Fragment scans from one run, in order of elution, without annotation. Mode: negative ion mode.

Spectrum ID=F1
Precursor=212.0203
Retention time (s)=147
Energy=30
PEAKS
[92.049,287]
[136.043,207]
[141.000,266]
[146.096,446]
[148.112,999]
[156.012,175]
END

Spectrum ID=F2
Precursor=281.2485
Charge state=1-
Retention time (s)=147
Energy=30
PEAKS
[70.310,10]
[281.249,999]
END

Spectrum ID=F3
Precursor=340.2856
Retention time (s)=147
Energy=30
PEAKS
[85.057,32]
[85.063,24]
[163.112,999]
[164.115,877]
END

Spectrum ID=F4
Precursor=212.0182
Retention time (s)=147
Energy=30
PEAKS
[92.049,266]
[134.027,54]
[136.043,189]
[141.000,276]
[146.097,409]
[148.112,999]
[156.011,186]
END

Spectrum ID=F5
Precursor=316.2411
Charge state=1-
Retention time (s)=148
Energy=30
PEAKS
[169.787,259]
[184.043,999]
[256.084,368]
[294.716,324]
END

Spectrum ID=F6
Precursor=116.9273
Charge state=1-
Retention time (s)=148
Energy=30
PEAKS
[90.008,10]
[99.925,217]
[116.927,999]
END

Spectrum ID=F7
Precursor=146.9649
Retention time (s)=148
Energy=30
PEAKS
[99.191,788]
[127.163,835]
[137.326,999]
END

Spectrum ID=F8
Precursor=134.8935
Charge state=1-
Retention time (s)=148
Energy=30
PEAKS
[85.113,11]
[99.925,14]
[134.894,999]
END

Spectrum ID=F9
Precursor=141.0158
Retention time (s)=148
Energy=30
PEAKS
[81.965,626]
[86.568,574]
[104.411,548]
[114.009,783]
[121.211,534]
[141.019,999]
END

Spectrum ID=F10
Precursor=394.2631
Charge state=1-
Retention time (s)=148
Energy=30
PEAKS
[70.947,645]
[171.189,851]
[241.010,831]
[247.855,788]
[304.232,999]
[314.814,757]
[348.322,809]
END

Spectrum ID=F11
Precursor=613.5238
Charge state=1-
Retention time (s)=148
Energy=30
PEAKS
[191.792,65]
[246.204,60]
[281.249,999]
[472.168,60]
END

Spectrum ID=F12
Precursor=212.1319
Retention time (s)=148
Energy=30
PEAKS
[92.049,275]
[136.043,203]
[141.001,326]
[146.096,470]
[148.112,999]
[156.012,186]
[212.135,83]
END

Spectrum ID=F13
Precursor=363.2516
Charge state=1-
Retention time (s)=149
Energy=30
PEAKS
[92.927,25]
[116.971,85]
[126.951,14]
[135.915,15]
[198.892,57]
[220.243,26]
[281.249,999]
[351.006,14]
[353.890,15]
[363.252,200]
END

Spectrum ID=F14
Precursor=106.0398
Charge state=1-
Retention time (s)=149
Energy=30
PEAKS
[106.040,999]
[106.288,27]
END

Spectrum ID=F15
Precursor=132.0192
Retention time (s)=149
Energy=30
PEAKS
[77.013,999]
[91.029,892]
[123.975,490]
END

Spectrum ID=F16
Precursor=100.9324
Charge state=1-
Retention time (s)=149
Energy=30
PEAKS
[99.925,794]
[100.932,999]
[100.967,14]
END

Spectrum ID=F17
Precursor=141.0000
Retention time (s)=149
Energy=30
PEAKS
[141.019,999]
[141.045,308]
END

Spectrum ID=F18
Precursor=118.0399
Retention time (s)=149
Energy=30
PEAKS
[87.923,92]
[91.029,441]
[100.925,403]
[118.040,999]
END

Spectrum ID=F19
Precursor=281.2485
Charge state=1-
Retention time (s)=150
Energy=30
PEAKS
[70.310,14]
[281.249,999]
END

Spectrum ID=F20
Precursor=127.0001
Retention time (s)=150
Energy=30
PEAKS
[70.876,999]
[83.529,783]
[91.270,777]
[92.747,950]
[94.583,820]
[101.132,848]
[108.484,853]
END

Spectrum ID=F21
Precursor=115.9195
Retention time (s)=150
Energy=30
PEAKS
[89.013,382]
[99.924,131]
[115.920,999]
END

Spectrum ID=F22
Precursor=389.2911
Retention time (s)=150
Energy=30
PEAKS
[115.160,892]
[287.656,999]
[382.381,951]
END

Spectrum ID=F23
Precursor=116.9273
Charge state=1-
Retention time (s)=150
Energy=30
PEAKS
[90.008,20]
[99.925,224]
[116.927,999]
END

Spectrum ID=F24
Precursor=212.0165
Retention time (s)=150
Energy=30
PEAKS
[92.049,268]
[134.027,56]
[136.043,228]
[141.001,297]
[146.097,441]
[148.112,999]
[156.012,221]
END

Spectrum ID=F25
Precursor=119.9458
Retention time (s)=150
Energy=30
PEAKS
[75.265,796]
[106.477,999]
END

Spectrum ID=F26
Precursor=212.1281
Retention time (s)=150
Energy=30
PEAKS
[92.049,304]
[134.027,55]
[136.043,214]
[141.000,322]
[146.096,458]
[148.112,999]
[156.011,210]
END

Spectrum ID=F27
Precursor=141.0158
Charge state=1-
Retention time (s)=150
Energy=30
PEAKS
[114.009,327]
[141.019,999]
END

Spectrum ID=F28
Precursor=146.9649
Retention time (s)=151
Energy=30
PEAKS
[71.958,875]
[72.912,819]
[79.100,870]
[86.954,918]
[93.071,999]
[98.063,846]
[102.888,803]
[102.916,776]
[104.013,884]
[114.134,831]
[117.960,815]
[128.867,936]
[141.101,893]
[144.155,917]
END

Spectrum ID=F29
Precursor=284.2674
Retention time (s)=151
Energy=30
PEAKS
[83.965,10]
[119.946,20]
[177.901,14]
[178.910,91]
[284.268,999]
END

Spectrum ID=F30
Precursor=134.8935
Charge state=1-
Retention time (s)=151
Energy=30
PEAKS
[82.776,10]
[121.231,11]
[126.707,11]
[134.894,999]
END

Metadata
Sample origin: Homo sapiens
MS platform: Thermo Q Exactive HF hybrid Orbitrap
Preparation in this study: Cells extracted with methanol/MTBE; reversed-phase CSH C18 UHPLC with Q Exactive HF Orbitrap, positive and negative ESI; MS-DIAL processing.
Material: iPSC-derived cardiomyocytes
Method: reversed phase C18, negative mode
Genotype: wild type
Time: 12 days
Mass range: lowmz
Treatment: fatty acid supplementation
Study: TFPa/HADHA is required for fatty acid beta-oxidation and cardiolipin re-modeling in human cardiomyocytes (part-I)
